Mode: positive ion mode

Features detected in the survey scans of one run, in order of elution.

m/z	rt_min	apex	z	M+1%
142.954	0.09	1.2e1	-	-
258.882	0.17	1.3e1	-	-
139.959	0.20	1.1e1	-	-
130.964	0.24	4.8e1	-	-
145.928	0.26	2.4e1	-	-
159.963	0.28	1.4e1	-	-
112.956	0.31	1.1e1	-	-
128.948	0.32	4.5e1	-	-
241.882	0.36	1.0e1	-	-
135.938	0.36	1.1e1	-	-
135.948	0.39	1.2e1	-	-
158.002	0.39	1.1e1	-	-
117.935	0.41	2.1e1	-	-
158.009	0.46	1.1e1	-	-
159.962	0.47	1.3e1	-	-
118.937	0.50	1.1e1	-	-
112.956	0.52	1.1e1	-	-
263.861	0.52	9.1e0	-	-
130.967	0.53	4.1e1	-	-
128.947	0.54	3.6e1	-	-
145.934	0.57	3.0e1	-	-
143.959	0.57	2.4e1	-	-
118.943	0.59	1.1e1	-	-
117.934	0.61	2.6e1	-	-
145.929	0.63	2.4e1	-	-
114.969	0.63	1.7e1	-	-
142.964	0.65	1.2e1	-	-
117.931	0.66	2.1e1	-	-
146.161	0.69	3.4e1	-	-
644.853	0.70	5.6e1	-	-
526.887	0.70	5.6e1	-	-
441.873	0.70	5.1e1	-	-
613.862	0.70	5.0e1	-	-
528.875	0.70	4.8e1	-	-
611.876	0.70	3.5e1	-	-
123.039	0.70	3.0e1	-	-
130.017	0.70	2.8e1	-	-
757.827	0.70	2.7e1	-	-
105.001	0.70	1.8e1	-	-
444.825	0.71	7.0e1	-	-
214.914	0.71	6.8e1	-	-
524.900	0.71	6.7e1	-	-
612.877	0.71	5.9e1	-	-
450.898	0.71	3.6e1	-	-
129.024	0.71	3.4e1	-	-
899.763	0.71	2.0e1	-	-
255.937	0.72	6.3e1	-	-
100.024	0.72	4.1e1	-	-
117.944	0.72	2.2e1	-	-
156.014	0.72	1.7e1	-	-
308.889	0.72	1.3e1	-	-
646.836	0.73	1.5e1	-	-
265.930	0.74	2.7e1	-	-
153.948	0.74	1.8e1	-	-
998.514	0.77	6.8e1	-	-
1284.385	0.78	6.9e1	-	-
1386.321	0.78	5.3e1	-	-
1033.496	0.78	4.3e1	-	-
1034.499	0.79	5.8e1	-	-
1344.342	0.79	4.2e1	-	-
293.841	0.79	6.1e1	-	-
630.685	0.79	5.3e1	-	-
1248.375	0.79	3.5e1	-	-
448.748	0.83	5.6e1	-	-
176.892	0.83	3.3e1	-	-
131.053	0.85	4.3e1	-	-
667.810	0.85	1.4e1	-	-
118.084	0.87	5.8e1	-	-
249.038	0.87	4.5e1	-	-
212.842	0.88	6.4e1	-	-
456.111	0.89	6.0e1	-	-
161.088	0.92	4.9e1	-	-
111.043	0.92	4.2e1	-	-
503.201	0.93	5.2e1	-	-
883.239	0.94	7.1e1	-	-
666.157	0.94	6.8e1	-	-
652.219	0.94	5.4e1	-	-
868.243	0.94	5.1e1	-	-
277.101	0.94	5.0e1	-	-
134.041	0.94	4.6e1	-	-
265.011	0.94	4.3e1	-	-
115.036	0.94	3.6e1	-	-
133.054	0.94	1.9e1	-	-
189.033	0.94	1.8e1	-	-
1578.965	0.95	5.0e1	-	-
514.114	0.95	4.7e1	-	-
432.165	0.95	3.9e1	-	-
204.084	0.95	3.0e1	-	-
219.093	0.95	2.6e1	-	-
308.092	0.95	2.1e1	-	-
1066.304	0.96	6.6e1	-	-
441.091	0.96	6.0e1	-	-
217.124	0.96	5.7e1	-	-
725.180	0.96	4.6e1	-	-
337.083	0.96	2.5e1	-	-
577.098	0.96	3.6e1	-	-
383.667	0.96	2.3e1	-	-
477.168	0.96	2.2e1	-	-
709.207	0.96	1.8e1	-	-
775.123	0.97	2.8e1	-	-
